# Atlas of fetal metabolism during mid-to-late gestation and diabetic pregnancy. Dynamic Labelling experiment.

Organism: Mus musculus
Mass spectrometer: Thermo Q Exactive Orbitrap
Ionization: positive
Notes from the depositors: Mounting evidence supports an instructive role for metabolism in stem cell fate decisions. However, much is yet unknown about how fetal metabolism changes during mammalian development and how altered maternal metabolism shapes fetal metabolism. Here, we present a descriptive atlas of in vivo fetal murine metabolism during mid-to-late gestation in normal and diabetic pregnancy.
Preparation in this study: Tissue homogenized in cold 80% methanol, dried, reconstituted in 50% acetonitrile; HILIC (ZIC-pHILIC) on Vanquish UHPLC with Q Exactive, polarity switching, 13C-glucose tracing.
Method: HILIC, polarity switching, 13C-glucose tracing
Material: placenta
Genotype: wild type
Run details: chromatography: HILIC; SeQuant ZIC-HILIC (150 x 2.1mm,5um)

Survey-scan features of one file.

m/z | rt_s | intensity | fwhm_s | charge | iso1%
305.0970 | 600 | 2.6e4 | 17 | - | -
829.2799 | 600 | 2.2e4 | 24 | 1 | 39
143.0012 | 600 | 1.9e4 | 17 | - | -
394.0902 | 600 | 1.8e4 | 14 | - | -
103.0868 | 600 | 1.8e4 | 21 | - | -
404.0241 | 600 | 1.7e4 | 17 | - | -
112.1089 | 600 | 1.5e4 | 58 | - | -
286.9587 | 600 | 1.3e4 | 17 | - | -
320.1080 | 600 | 1.3e4 | 17 | - | -
339.0578 | 600 | 1.2e4 | 14 | - | -
233.9737 | 600 | 9.2e3 | 17 | - | -
462.1929 | 600 | 9.2e3 | 14 | - | -
124.9375 | 600 | 9.1e3 | 77 | - | -
264.9769 | 600 | 9.1e3 | 17 | - | -
121.9661 | 600 | 9.0e3 | 434 | - | -
124.0586 | 600 | 8.7e3 | 28 | - | -
194.1286 | 600 | 7.7e3 | 14 | - | -
679.2083 | 600 | 7.0e3 | 17 | - | -
135.1167 | 600 | 5.7e3 | 45 | - | -
227.1022 | 600 | 4.7e3 | 31 | - | -
301.1514 | 603 | 9.0e4 | 17 | - | -
208.9819 | 603 | 7.5e4 | 24 | 1 | 11
327.0787 | 603 | 5.9e4 | 17 | - | -
263.0866 | 603 | 4.5e4 | 21 | - | -
230.9636 | 603 | 3.4e4 | 24 | - | -
211.9921 | 603 | 2.4e4 | 21 | - | -
290.0973 | 603 | 2.0e4 | 21 | - | -
144.9272 | 603 | 1.2e4 | 31 | - | -
538.1656 | 603 | 1.2e4 | 14 | - | -
685.1780 | 603 | 1.2e4 | 14 | - | -
252.9451 | 603 | 8.3e3 | 14 | - | -
156.0288 | 603 | 8.0e3 | 14 | - | -
285.0685 | 603 | 7.1e3 | 14 | - | -
426.0061 | 603 | 6.7e3 | 14 | - | -
242.9067 | 603 | 6.5e3 | 31 | - | -
174.0394 | 607 | 1.8e4 | 17 | - | -
116.0343 | 607 | 9.6e3 | 14 | - | -
315.1847 | 607 | 6.3e3 | 17 | - | -
462.1450 | 607 | 4.7e3 | 17 | - | -
128.9534 | 610 | 5.7e4 | 28 | - | -
